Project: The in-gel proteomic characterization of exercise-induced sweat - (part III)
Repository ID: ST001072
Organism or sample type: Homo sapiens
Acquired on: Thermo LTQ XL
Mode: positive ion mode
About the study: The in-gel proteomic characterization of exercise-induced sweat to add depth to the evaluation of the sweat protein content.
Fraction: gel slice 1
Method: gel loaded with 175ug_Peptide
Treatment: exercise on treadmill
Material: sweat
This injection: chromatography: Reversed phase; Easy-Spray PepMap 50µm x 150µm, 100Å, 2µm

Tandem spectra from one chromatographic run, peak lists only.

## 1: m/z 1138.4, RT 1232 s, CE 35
{(519.2,33%) / (536.3,35%) / (823.1,22%) / (823.7,21%) / (934.0,20%) / (934.7,31%) / (952.3,100%) / (1023.7,32%) / (1089.6,27%) / (1101.7,29%) / (1102.4,21%) / (1119.7,90%) / (1120.6,61%) / (1121.6,76%)}

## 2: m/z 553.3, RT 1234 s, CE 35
{(422.3,28%) / (438.3,16%) / (459.0,12%) / (459.9,7%) / (493.3,100%) / (511.4,9%) / (517.1,7%) / (518.2,21%) / (532.2,7%) / (533.4,6%) / (534.6,52%) / (535.6,49%) / (536.4,21%) / (543.5,9%)}

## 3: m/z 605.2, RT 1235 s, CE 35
{(491.0,11%) / (508.3,24%) / (510.9,23%) / (528.8,7%) / (544.2,50%) / (545.2,17%) / (563.1,7%) / (568.2,21%) / (569.3,44%) / (586.0,21%) / (587.0,100%) / (588.5,9%) / (595.2,8%) / (595.8,7%)}

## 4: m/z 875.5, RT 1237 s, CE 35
{(485.2,32%) / (632.4,19%) / (739.0,14%) / (747.5,100%) / (760.8,28%) / (780.9,11%) / (781.7,10%) / (817.0,11%) / (829.3,10%) / (838.8,21%) / (855.6,16%) / (856.8,90%) / (857.6,90%) / (858.5,33%)}

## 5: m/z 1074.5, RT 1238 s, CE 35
{(589.1,10%) / (643.6,11%) / (699.5,10%) / (717.6,22%) / (718.4,16%) / (828.5,29%) / (846.5,65%) / (871.5,38%) / (946.5,100%) / (959.6,24%) / (1038.2,20%) / (1054.6,20%) / (1055.7,31%) / (1056.5,66%)}

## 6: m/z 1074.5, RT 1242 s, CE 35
{(700.4,13%) / (717.4,30%) / (718.5,24%) / (742.6,13%) / (828.4,31%) / (846.5,42%) / (871.5,26%) / (946.5,86%) / (959.9,11%) / (1028.5,11%) / (1038.2,12%) / (1054.6,16%) / (1056.1,100%) / (1056.8,50%)}

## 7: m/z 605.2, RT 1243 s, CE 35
{(508.2,20%) / (509.1,12%) / (510.7,21%) / (544.2,57%) / (545.3,19%) / (550.1,12%) / (566.9,12%) / (568.2,32%) / (569.2,84%) / (574.5,10%) / (586.3,45%) / (587.1,100%) / (588.0,16%) / (595.8,21%)}

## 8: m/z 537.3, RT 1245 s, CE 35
{(381.3,24%) / (476.5,5%) / (477.3,40%) / (507.2,6%) / (518.7,17%) / (519.3,100%) / (520.4,5%)}

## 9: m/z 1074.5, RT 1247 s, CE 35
{(589.5,14%) / (700.5,10%) / (717.5,24%) / (718.5,20%) / (742.5,14%) / (828.5,16%) / (846.5,64%) / (871.6,24%) / (946.5,100%) / (959.7,21%) / (1009.4,10%) / (1037.9,16%) / (1056.0,68%) / (1056.7,38%)}

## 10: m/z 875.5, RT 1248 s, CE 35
{(485.3,17%) / (604.6,9%) / (747.5,100%) / (760.7,28%) / (761.7,14%) / (781.7,12%) / (826.0,12%) / (826.7,10%) / (838.8,13%) / (843.9,12%) / (855.8,23%) / (856.7,54%) / (857.5,89%) / (858.5,34%)}

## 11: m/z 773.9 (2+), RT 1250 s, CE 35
{(644.5,29%) / (653.5,32%) / (659.3,33%) / (659.9,27%) / (677.4,26%) / (701.1,40%) / (709.9,30%) / (717.1,27%) / (727.6,33%) / (728.7,33%) / (738.2,32%) / (755.2,87%) / (756.1,100%) / (948.5,33%)}

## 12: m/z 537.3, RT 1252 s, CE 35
{(381.2,18%) / (477.3,40%) / (507.3,6%) / (519.3,100%)}

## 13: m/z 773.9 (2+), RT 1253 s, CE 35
{(599.5,18%) / (644.5,16%) / (653.5,22%) / (659.5,32%) / (709.9,21%) / (727.6,21%) / (729.2,14%) / (737.1,16%) / (742.0,14%) / (743.1,14%) / (755.5,100%) / (756.4,36%) / (764.5,14%) / (948.5,16%)}

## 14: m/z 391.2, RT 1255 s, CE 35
{(129.1,8%) / (130.1,13%) / (147.1,19%) / (244.0,12%) / (245.0,12%) / (297.0,9%) / (347.0,10%) / (354.7,10%) / (355.4,9%) / (362.7,7%) / (372.3,10%) / (373.0,100%) / (374.0,17%) / (382.4,6%)}

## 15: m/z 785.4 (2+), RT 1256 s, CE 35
{(647.7,20%) / (670.8,34%) / (711.9,27%) / (712.7,38%) / (721.1,47%) / (730.5,21%) / (739.7,25%) / (748.9,23%) / (749.9,17%) / (754.0,16%) / (766.0,18%) / (766.9,100%) / (767.8,59%) / (776.0,50%)}

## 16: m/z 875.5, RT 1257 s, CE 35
{(485.4,19%) / (746.9,13%) / (747.5,69%) / (760.9,31%) / (761.8,14%) / (811.6,16%) / (826.6,14%) / (829.6,14%) / (839.2,18%) / (853.6,10%) / (855.9,18%) / (856.7,66%) / (857.6,100%) / (858.6,45%)}

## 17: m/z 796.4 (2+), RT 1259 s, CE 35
{(667.6,35%) / (681.8,65%) / (723.1,39%) / (731.8,68%) / (732.5,75%) / (741.8,30%) / (742.6,21%) / (750.7,79%) / (751.5,23%) / (774.0,21%) / (777.4,93%) / (778.5,100%) / (779.3,22%) / (787.1,20%)}

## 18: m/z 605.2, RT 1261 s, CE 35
{(491.0,16%) / (508.2,20%) / (510.6,21%) / (544.3,43%) / (545.3,20%) / (550.2,13%) / (568.3,39%) / (569.3,59%) / (574.6,13%) / (585.0,14%) / (586.2,29%) / (587.0,100%) / (588.0,25%) / (595.9,26%)}

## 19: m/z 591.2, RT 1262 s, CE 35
{(476.8,12%) / (496.9,13%) / (531.2,97%) / (546.1,12%) / (547.1,9%) / (549.3,6%) / (552.9,6%) / (555.0,13%) / (555.8,5%) / (572.2,12%) / (573.0,100%) / (574.3,8%) / (581.6,5%) / (582.2,5%)}

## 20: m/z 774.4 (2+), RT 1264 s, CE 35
{(599.3,17%) / (644.8,22%) / (660.1,23%) / (701.2,23%) / (709.9,19%) / (710.9,20%) / (719.7,16%) / (727.6,18%) / (728.6,19%) / (738.2,20%) / (755.1,21%) / (756.1,100%) / (757.0,20%) / (765.0,17%)}

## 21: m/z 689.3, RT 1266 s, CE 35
{(515.3,7%) / (575.2,100%) / (594.8,15%) / (628.6,10%) / (629.3,27%) / (642.9,8%) / (644.0,8%) / (650.8,8%) / (652.8,13%) / (669.2,10%) / (670.7,50%) / (671.4,31%) / (672.3,11%) / (679.9,9%)}

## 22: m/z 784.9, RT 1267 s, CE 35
{(670.6,45%) / (712.0,39%) / (720.8,25%) / (721.5,31%) / (729.7,17%) / (738.6,22%) / (739.5,20%) / (748.1,36%) / (754.1,17%) / (766.1,100%) / (766.7,72%) / (767.5,50%) / (775.2,20%) / (776.1,18%)}

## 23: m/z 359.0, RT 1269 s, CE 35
{(259.1,5%) / (268.2,7%) / (269.1,4%) / (270.1,4%) / (313.0,6%) / (315.1,6%) / (323.2,8%) / (327.0,4%) / (329.0,6%) / (338.8,4%) / (340.1,15%) / (341.0,100%) / (342.1,5%) / (358.8,12%)}

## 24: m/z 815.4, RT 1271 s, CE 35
{(701.1,50%) / (720.5,16%) / (721.7,39%) / (742.1,25%) / (761.1,47%) / (769.1,38%) / (769.9,32%) / (771.2,17%) / (779.2,24%) / (795.8,18%) / (796.8,100%) / (797.6,62%) / (798.5,14%) / (805.5,16%)}

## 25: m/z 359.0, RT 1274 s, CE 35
{(229.1,5%) / (264.9,7%) / (268.0,7%) / (269.1,5%) / (314.3,5%) / (315.2,10%) / (323.0,9%) / (329.3,6%) / (330.2,6%) / (331.0,5%) / (340.4,39%) / (341.1,100%) / (341.9,14%) / (358.8,13%)}

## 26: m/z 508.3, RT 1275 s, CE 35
{(175.0,14%) / (401.1,11%) / (402.3,9%) / (413.8,16%) / (414.9,12%) / (437.3,8%) / (463.1,11%) / (474.2,8%) / (477.2,54%) / (478.1,15%) / (489.2,22%) / (489.9,100%) / (491.2,84%) / (499.1,10%)}

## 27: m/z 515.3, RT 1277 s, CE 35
{(175.1,43%) / (225.1,15%) / (242.1,39%) / (257.2,58%) / (271.2,10%) / (274.3,18%) / (341.2,15%) / (368.3,11%) / (385.2,12%) / (480.4,36%) / (481.3,56%) / (496.6,10%) / (497.3,34%) / (498.3,100%)}

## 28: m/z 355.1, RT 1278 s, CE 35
{(226.0,5%) / (267.0,100%) / (284.9,11%) / (336.9,65%) / (338.1,8%) / (354.7,7%)}

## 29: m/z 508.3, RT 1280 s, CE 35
{(175.2,13%) / (413.8,18%) / (414.8,15%) / (462.3,10%) / (463.7,12%) / (464.9,14%) / (472.0,16%) / (477.2,61%) / (478.3,26%) / (489.2,26%) / (490.0,100%) / (491.1,86%) / (499.0,10%) / (499.7,10%)}

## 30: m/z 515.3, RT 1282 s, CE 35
{(175.1,50%) / (225.2,13%) / (242.0,51%) / (257.1,69%) / (271.1,12%) / (274.1,19%) / (341.2,19%) / (367.2,12%) / (385.1,15%) / (480.3,48%) / (481.3,64%) / (496.6,19%) / (497.5,49%) / (498.4,100%)}

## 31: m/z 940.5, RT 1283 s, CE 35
{(693.5,7%) / (710.5,100%) / (825.6,21%) / (885.2,4%) / (904.1,8%) / (910.0,4%) / (921.0,7%) / (921.9,20%) / (922.8,14%) / (923.6,6%)}

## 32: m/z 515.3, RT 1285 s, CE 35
{(158.0,8%) / (175.1,49%) / (225.0,15%) / (242.1,39%) / (257.1,59%) / (274.2,13%) / (341.2,15%) / (367.2,11%) / (368.2,9%) / (385.3,10%) / (480.3,42%) / (481.4,54%) / (497.2,35%) / (498.3,100%)}

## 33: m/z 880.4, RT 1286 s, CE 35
{(333.3,24%) / (348.2,21%) / (530.2,30%) / (548.2,34%) / (558.1,24%) / (602.4,32%) / (629.3,28%) / (647.2,58%) / (680.5,100%) / (765.9,29%) / (826.3,22%) / (844.2,30%) / (861.7,91%) / (862.5,90%)}

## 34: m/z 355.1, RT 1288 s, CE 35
{(261.0,4%) / (267.0,100%) / (285.0,10%) / (311.0,6%) / (327.1,6%) / (336.9,67%) / (338.1,13%) / (339.1,4%) / (354.8,8%)}

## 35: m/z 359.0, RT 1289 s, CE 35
{(229.2,7%) / (249.9,6%) / (268.1,9%) / (269.2,6%) / (315.2,6%) / (323.1,12%) / (329.2,8%) / (330.1,10%) / (331.4,7%) / (338.8,7%) / (340.4,57%) / (341.1,100%) / (342.0,12%) / (358.7,19%)}

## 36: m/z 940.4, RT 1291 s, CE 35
{(692.5,5%) / (693.5,7%) / (710.4,100%) / (812.4,5%) / (825.5,29%) / (874.5,7%) / (886.4,5%) / (892.5,7%) / (903.8,5%) / (904.5,13%) / (910.5,28%) / (921.6,13%) / (922.4,49%) / (923.5,7%)}

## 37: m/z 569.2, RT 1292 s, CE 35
{(454.7,13%) / (474.9,9%) / (508.4,18%) / (509.3,100%) / (523.3,4%) / (524.1,7%) / (525.1,7%) / (527.5,4%) / (533.0,9%) / (549.0,5%) / (550.9,72%) / (551.9,23%) / (559.6,12%) / (560.7,18%)}

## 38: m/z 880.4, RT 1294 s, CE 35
{(333.1,21%) / (348.2,37%) / (419.0,21%) / (447.2,21%) / (530.2,20%) / (548.3,44%) / (558.1,21%) / (602.1,46%) / (629.3,20%) / (647.3,45%) / (680.4,100%) / (734.3,20%) / (861.5,36%) / (862.5,84%)}

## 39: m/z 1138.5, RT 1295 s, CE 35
{(588.4,16%) / (952.5,4%) / (1047.5,26%) / (1077.3,5%) / (1094.2,7%) / (1103.6,8%) / (1104.5,8%) / (1119.9,19%) / (1120.7,37%) / (1121.5,100%)}

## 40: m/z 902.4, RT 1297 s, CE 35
{(570.3,8%) / (574.4,18%) / (702.5,17%) / (756.5,6%) / (774.4,100%) / (787.7,4%) / (866.4,6%) / (883.7,8%) / (884.5,26%)}

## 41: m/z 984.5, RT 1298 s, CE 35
{(389.4,17%) / (560.1,19%) / (591.3,41%) / (655.3,18%) / (673.2,49%) / (691.3,46%) / (720.5,30%) / (802.3,51%) / (820.3,39%) / (922.4,23%) / (940.6,46%) / (948.4,23%) / (965.7,31%) / (966.5,100%)}

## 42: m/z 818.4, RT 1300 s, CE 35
{(571.4,9%) / (588.4,100%) / (703.8,24%) / (757.4,15%) / (764.1,14%) / (772.7,17%) / (773.6,10%) / (774.5,40%) / (782.6,11%) / (796.1,10%) / (798.6,9%) / (799.8,51%) / (800.6,64%) / (801.6,42%)}

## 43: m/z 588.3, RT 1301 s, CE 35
{(255.2,10%) / (272.1,16%) / (494.8,13%) / (551.9,12%) / (552.8,12%) / (558.1,17%) / (566.8,13%) / (569.7,71%) / (570.3,55%) / (571.3,100%) / (572.5,14%) / (578.2,16%) / (578.9,30%) / (579.7,14%)}

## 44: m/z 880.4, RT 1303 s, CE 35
{(333.3,24%) / (348.1,36%) / (447.1,18%) / (530.2,20%) / (548.2,33%) / (558.2,17%) / (602.3,33%) / (619.3,18%) / (629.2,21%) / (647.3,39%) / (680.3,89%) / (716.2,18%) / (861.3,30%) / (862.4,100%)}

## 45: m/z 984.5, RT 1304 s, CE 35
{(490.4,17%) / (542.1,17%) / (560.2,21%) / (591.3,48%) / (655.4,31%) / (673.3,70%) / (691.4,37%) / (720.4,29%) / (802.4,60%) / (820.5,34%) / (940.6,46%) / (948.6,28%) / (965.7,78%) / (966.5,100%)}

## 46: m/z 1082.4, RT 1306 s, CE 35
{(692.5,21%) / (706.4,24%) / (732.3,39%) / (750.3,22%) / (803.2,42%) / (821.4,22%) / (852.4,86%) / (918.3,30%) / (936.5,45%) / (1037.4,20%) / (1038.4,67%) / (1063.1,25%) / (1064.3,100%) / (1065.4,41%)}

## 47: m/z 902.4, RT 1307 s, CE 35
{(570.3,8%) / (574.2,17%) / (669.4,4%) / (702.4,17%) / (756.4,11%) / (774.4,100%) / (787.7,4%) / (866.5,5%) / (882.8,4%) / (883.6,9%) / (884.5,31%)}

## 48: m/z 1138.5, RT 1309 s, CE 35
{(588.4,20%) / (818.4,6%) / (952.5,10%) / (1029.4,6%) / (1030.5,8%) / (1047.7,33%) / (1077.3,6%) / (1094.5,10%) / (1102.3,10%) / (1103.5,13%) / (1104.5,9%) / (1119.7,25%) / (1120.7,67%) / (1121.7,100%)}

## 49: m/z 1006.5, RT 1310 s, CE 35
{(613.3,5%) / (834.5,15%) / (860.6,14%) / (878.4,100%) / (944.5,6%) / (962.5,19%) / (987.6,7%) / (988.4,30%)}

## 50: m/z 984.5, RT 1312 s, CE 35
{(542.2,13%) / (560.1,13%) / (591.4,31%) / (655.3,18%) / (673.4,40%) / (691.3,29%) / (720.4,24%) / (802.4,32%) / (820.4,24%) / (940.4,38%) / (948.7,15%) / (964.3,12%) / (965.3,15%) / (966.3,100%)}

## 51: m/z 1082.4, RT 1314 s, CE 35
{(631.2,27%) / (692.4,27%) / (706.4,23%) / (732.3,26%) / (835.4,22%) / (852.3,75%) / (936.3,30%) / (991.5,26%) / (1020.5,22%) / (1037.3,24%) / (1038.3,75%) / (1063.4,46%) / (1064.3,100%) / (1065.4,48%)}

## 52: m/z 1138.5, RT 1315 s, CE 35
{(588.4,15%) / (1047.6,21%) / (1094.0,5%) / (1094.7,8%) / (1101.7,7%) / (1102.7,6%) / (1103.6,10%) / (1104.5,7%) / (1119.6,8%) / (1120.5,59%) / (1121.5,100%)}

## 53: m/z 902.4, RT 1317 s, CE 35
{(570.3,9%) / (574.5,15%) / (669.3,5%) / (702.4,19%) / (756.4,8%) / (774.4,100%) / (883.8,18%) / (884.6,23%)}

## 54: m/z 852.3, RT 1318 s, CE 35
{(706.2,27%) / (737.5,12%) / (797.5,17%) / (798.5,15%) / (805.3,12%) / (806.3,25%) / (807.4,18%) / (816.2,17%) / (822.1,14%) / (830.5,20%) / (832.6,16%) / (833.7,100%) / (834.4,76%) / (835.4,88%)}

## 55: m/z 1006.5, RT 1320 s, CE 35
{(613.4,5%) / (834.5,13%) / (860.4,10%) / (878.5,100%) / (891.5,4%) / (944.7,5%) / (962.4,14%) / (986.5,4%) / (987.9,16%) / (988.6,23%)}

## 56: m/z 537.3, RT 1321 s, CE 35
{(377.2,4%) / (381.2,21%) / (476.7,8%) / (477.4,40%) / (507.2,20%) / (518.7,28%) / (519.4,100%) / (520.4,6%) / (527.9,9%)}

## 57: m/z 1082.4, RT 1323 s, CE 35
{(449.1,19%) / (732.3,27%) / (803.5,21%) / (821.3,17%) / (852.3,65%) / (918.3,23%) / (936.2,67%) / (991.4,20%) / (1038.3,81%) / (1046.3,29%) / (1062.1,22%) / (1063.5,53%) / (1064.4,100%) / (1065.5,37%)}

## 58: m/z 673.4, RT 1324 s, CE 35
{(229.1,18%) / (258.2,50%) / (328.1,29%) / (329.1,81%) / (400.2,54%) / (428.0,31%) / (459.3,22%) / (499.3,23%) / (559.1,21%) / (638.5,34%) / (654.9,62%) / (655.6,73%) / (656.5,100%) / (663.9,20%)}

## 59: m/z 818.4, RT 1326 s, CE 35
{(588.4,79%) / (703.8,28%) / (757.8,16%) / (763.8,16%) / (772.5,23%) / (773.4,17%) / (774.5,54%) / (782.1,21%) / (783.2,14%) / (786.9,12%) / (798.9,14%) / (799.7,94%) / (800.6,100%) / (801.5,48%)}

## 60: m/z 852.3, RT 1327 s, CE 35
{(737.5,15%) / (757.7,10%) / (797.8,14%) / (798.5,16%) / (805.9,14%) / (807.2,12%) / (808.2,12%) / (816.1,24%) / (821.1,16%) / (830.1,15%) / (832.8,15%) / (833.5,28%) / (834.2,100%) / (835.4,52%)}

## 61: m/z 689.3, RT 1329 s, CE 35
{(239.1,10%) / (257.1,11%) / (258.2,21%) / (275.3,17%) / (369.3,10%) / (387.1,16%) / (396.9,40%) / (415.1,30%) / (575.3,44%) / (629.3,15%) / (653.4,11%) / (671.1,100%) / (672.4,30%) / (679.8,11%)}

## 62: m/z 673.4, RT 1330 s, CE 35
{(258.2,33%) / (328.3,21%) / (329.1,67%) / (399.4,36%) / (400.3,38%) / (428.1,31%) / (454.2,14%) / (459.4,16%) / (499.3,22%) / (636.9,15%) / (638.4,39%) / (654.7,45%) / (655.6,76%) / (656.5,100%)}

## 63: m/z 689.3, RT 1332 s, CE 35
{(257.2,11%) / (258.1,21%) / (275.1,11%) / (369.2,13%) / (387.1,11%) / (397.0,46%) / (415.0,36%) / (475.3,11%) / (574.8,13%) / (575.4,39%) / (629.3,11%) / (670.1,25%) / (671.2,100%) / (672.3,40%)}

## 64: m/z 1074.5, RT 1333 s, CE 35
{(514.6,5%) / (589.4,12%) / (717.5,19%) / (718.6,19%) / (742.6,13%) / (828.5,21%) / (846.5,49%) / (871.5,28%) / (928.6,6%) / (946.5,100%) / (960.0,8%) / (1037.8,6%) / (1056.5,80%) / (1057.5,8%)}

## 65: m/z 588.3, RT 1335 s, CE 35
{(254.8,12%) / (473.9,16%) / (493.9,13%) / (494.8,18%) / (543.1,18%) / (552.1,17%) / (558.1,24%) / (566.6,16%) / (569.0,15%) / (569.9,100%) / (570.6,47%) / (571.3,76%) / (572.4,18%) / (578.9,48%)}

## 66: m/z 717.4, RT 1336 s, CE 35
{(588.5,32%) / (589.4,17%) / (602.8,14%) / (643.7,9%) / (657.2,49%) / (681.0,17%) / (682.4,10%) / (686.3,17%) / (695.3,11%) / (697.4,42%) / (698.8,53%) / (699.6,100%) / (700.4,21%) / (708.0,20%)}

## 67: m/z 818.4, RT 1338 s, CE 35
{(588.4,80%) / (703.9,40%) / (755.2,15%) / (763.6,16%) / (772.0,21%) / (773.0,28%) / (774.4,58%) / (781.9,19%) / (782.8,20%) / (798.7,14%) / (799.5,65%) / (800.4,100%) / (801.4,48%) / (809.0,17%)}

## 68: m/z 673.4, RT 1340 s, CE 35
{(229.1,12%) / (258.1,50%) / (328.4,30%) / (329.2,56%) / (399.4,25%) / (400.2,36%) / (428.1,26%) / (459.3,14%) / (637.0,12%) / (638.3,40%) / (654.1,15%) / (654.7,28%) / (655.4,68%) / (656.4,100%)}

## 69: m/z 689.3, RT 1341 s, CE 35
{(258.2,40%) / (275.2,20%) / (369.0,19%) / (387.0,20%) / (388.3,20%) / (397.1,89%) / (414.9,54%) / (475.3,21%) / (575.3,57%) / (629.1,23%) / (670.8,85%) / (671.5,100%) / (672.4,61%) / (679.6,20%)}

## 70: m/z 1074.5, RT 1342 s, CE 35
{(514.4,10%) / (589.4,11%) / (700.3,10%) / (717.4,21%) / (718.4,21%) / (742.4,14%) / (828.5,23%) / (846.5,52%) / (871.5,27%) / (946.6,100%) / (959.3,7%) / (1038.6,12%) / (1055.7,15%) / (1056.5,81%)}

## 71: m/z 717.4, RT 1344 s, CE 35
{(588.4,23%) / (589.3,12%) / (602.8,14%) / (643.9,9%) / (657.4,34%) / (662.4,10%) / (671.4,9%) / (681.5,10%) / (686.2,18%) / (697.4,40%) / (698.7,37%) / (699.5,100%) / (700.6,17%) / (707.9,15%)}

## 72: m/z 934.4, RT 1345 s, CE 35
{(700.2,13%) / (716.4,11%) / (733.3,14%) / (819.8,19%) / (859.4,12%) / (880.3,17%) / (885.0,14%) / (886.5,14%) / (898.2,43%) / (903.3,24%) / (904.4,12%) / (915.5,34%) / (916.3,100%) / (917.5,15%)}

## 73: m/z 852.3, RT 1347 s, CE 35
{(706.3,13%) / (737.7,17%) / (798.7,15%) / (802.9,13%) / (803.6,12%) / (807.4,13%) / (816.1,18%) / (821.5,25%) / (824.8,18%) / (830.0,14%) / (833.1,46%) / (833.8,44%) / (834.4,100%) / (835.4,38%)}

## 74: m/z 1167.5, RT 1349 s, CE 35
{(521.2,15%) / (636.3,5%) / (812.4,4%) / (830.3,4%) / (878.4,12%) / (1131.5,6%) / (1132.5,11%) / (1133.5,6%) / (1148.9,9%) / (1149.7,40%) / (1150.6,100%)}

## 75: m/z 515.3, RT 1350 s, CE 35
{(158.0,10%) / (175.1,46%) / (225.2,13%) / (242.1,41%) / (257.1,65%) / (274.3,16%) / (341.2,19%) / (368.2,12%) / (385.3,14%) / (480.3,42%) / (481.3,59%) / (496.5,30%) / (497.3,57%) / (498.4,100%)}

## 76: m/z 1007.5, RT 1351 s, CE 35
{(521.5,10%) / (538.1,4%) / (834.5,5%) / (860.5,7%) / (861.5,4%) / (878.4,52%) / (879.4,18%) / (962.6,5%) / (963.6,4%) / (970.9,5%) / (971.5,11%) / (988.8,25%) / (989.5,100%) / (990.6,9%)}

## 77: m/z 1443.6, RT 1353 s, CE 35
{(521.3,22%) / (636.4,20%) / (647.2,22%) / (878.4,35%) / (923.3,16%) / (1105.5,16%) / (1123.4,15%) / (1150.4,24%) / (1167.6,40%) / (1407.6,23%) / (1408.5,28%) / (1425.0,24%) / (1425.7,97%) / (1426.7,100%)}

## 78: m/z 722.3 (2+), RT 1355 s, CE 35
{(321.2,19%) / (521.2,12%) / (575.2,15%) / (576.1,14%) / (584.2,100%) / (633.3,10%) / (636.4,11%) / (703.2,16%) / (704.1,40%) / (705.0,22%) / (712.5,13%) / (878.4,29%) / (1007.5,34%) / (1167.6,77%)}

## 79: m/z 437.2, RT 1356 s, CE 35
{(133.0,18%) / (249.1,12%) / (276.3,14%) / (277.2,34%) / (294.1,12%) / (342.9,12%) / (346.3,14%) / (391.4,13%) / (392.2,14%) / (393.1,14%) / (409.1,18%) / (418.1,38%) / (419.0,100%) / (420.1,42%)}

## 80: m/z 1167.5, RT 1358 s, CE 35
{(521.4,14%) / (630.3,5%) / (812.3,7%) / (829.5,5%) / (878.4,13%) / (1131.5,8%) / (1132.6,10%) / (1133.5,5%) / (1148.8,10%) / (1149.7,35%) / (1150.5,100%)}

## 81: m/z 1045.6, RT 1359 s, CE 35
{(521.2,8%) / (698.4,5%) / (741.6,7%) / (758.5,19%) / (845.7,6%) / (983.4,8%) / (997.6,7%) / (1001.6,34%) / (1009.5,12%) / (1010.6,8%) / (1015.6,34%) / (1026.5,6%) / (1027.6,100%) / (1028.7,34%)}

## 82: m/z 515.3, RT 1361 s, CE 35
{(175.1,41%) / (225.0,11%) / (242.1,38%) / (257.1,54%) / (274.4,12%) / (341.2,16%) / (385.2,17%) / (479.2,12%) / (480.3,44%) / (481.4,54%) / (496.3,18%) / (497.3,82%) / (498.3,100%) / (505.9,24%)}

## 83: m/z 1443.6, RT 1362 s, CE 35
{(521.4,34%) / (647.4,19%) / (878.3,26%) / (906.4,13%) / (923.4,12%) / (1007.5,14%) / (1123.2,18%) / (1150.6,15%) / (1167.6,39%) / (1407.2,18%) / (1408.0,31%) / (1408.9,20%) / (1425.5,94%) / (1426.7,100%)}

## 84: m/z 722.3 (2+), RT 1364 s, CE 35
{(249.1,11%) / (321.1,21%) / (521.2,12%) / (575.5,28%) / (584.3,100%) / (633.4,14%) / (676.1,11%) / (686.5,11%) / (690.8,12%) / (703.5,35%) / (704.5,50%) / (878.5,24%) / (1007.6,26%) / (1167.5,60%)}

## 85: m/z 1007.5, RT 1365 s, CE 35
{(521.3,10%) / (834.3,6%) / (835.4,5%) / (860.5,9%) / (861.5,6%) / (878.4,65%) / (879.5,23%) / (962.3,11%) / (963.5,9%) / (970.8,5%) / (971.5,6%) / (972.4,5%) / (989.3,100%) / (990.5,11%)}

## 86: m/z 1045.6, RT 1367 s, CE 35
{(521.3,8%) / (741.5,8%) / (758.5,15%) / (827.5,4%) / (983.5,7%) / (997.7,7%) / (1001.1,9%) / (1001.7,25%) / (1009.5,15%) / (1010.6,7%) / (1015.2,8%) / (1015.8,23%) / (1027.5,100%) / (1028.6,44%)}

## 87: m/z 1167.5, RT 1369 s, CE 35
{(521.3,13%) / (829.4,4%) / (878.5,12%) / (1131.4,6%) / (1132.5,10%) / (1133.5,4%) / (1149.4,38%) / (1150.6,100%)}

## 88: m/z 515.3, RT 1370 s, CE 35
{(175.1,35%) / (242.1,34%) / (257.2,52%) / (274.3,13%) / (341.1,15%) / (385.3,12%) / (420.7,10%) / (479.3,10%) / (480.4,37%) / (481.4,48%) / (496.3,27%) / (497.1,72%) / (498.2,100%) / (506.0,25%)}

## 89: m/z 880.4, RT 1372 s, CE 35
{(333.1,19%) / (348.1,26%) / (447.1,16%) / (530.1,20%) / (548.2,34%) / (602.4,20%) / (617.2,17%) / (647.3,42%) / (680.4,66%) / (734.2,18%) / (844.4,23%) / (861.5,56%) / (862.4,100%) / (863.6,18%)}

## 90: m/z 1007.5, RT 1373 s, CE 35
{(521.5,14%) / (834.4,9%) / (860.4,10%) / (861.5,6%) / (878.4,83%) / (879.4,30%) / (961.9,5%) / (962.5,11%) / (963.4,7%) / (971.2,17%) / (972.6,4%) / (988.6,20%) / (989.5,100%) / (990.6,10%)}

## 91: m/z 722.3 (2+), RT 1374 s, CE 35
{(321.2,20%) / (575.2,9%) / (576.1,12%) / (584.5,100%) / (636.5,15%) / (692.0,10%) / (704.1,31%) / (705.1,46%) / (713.0,9%) / (713.7,11%) / (878.4,18%) / (1007.5,23%) / (1167.5,46%) / (1168.6,22%)}
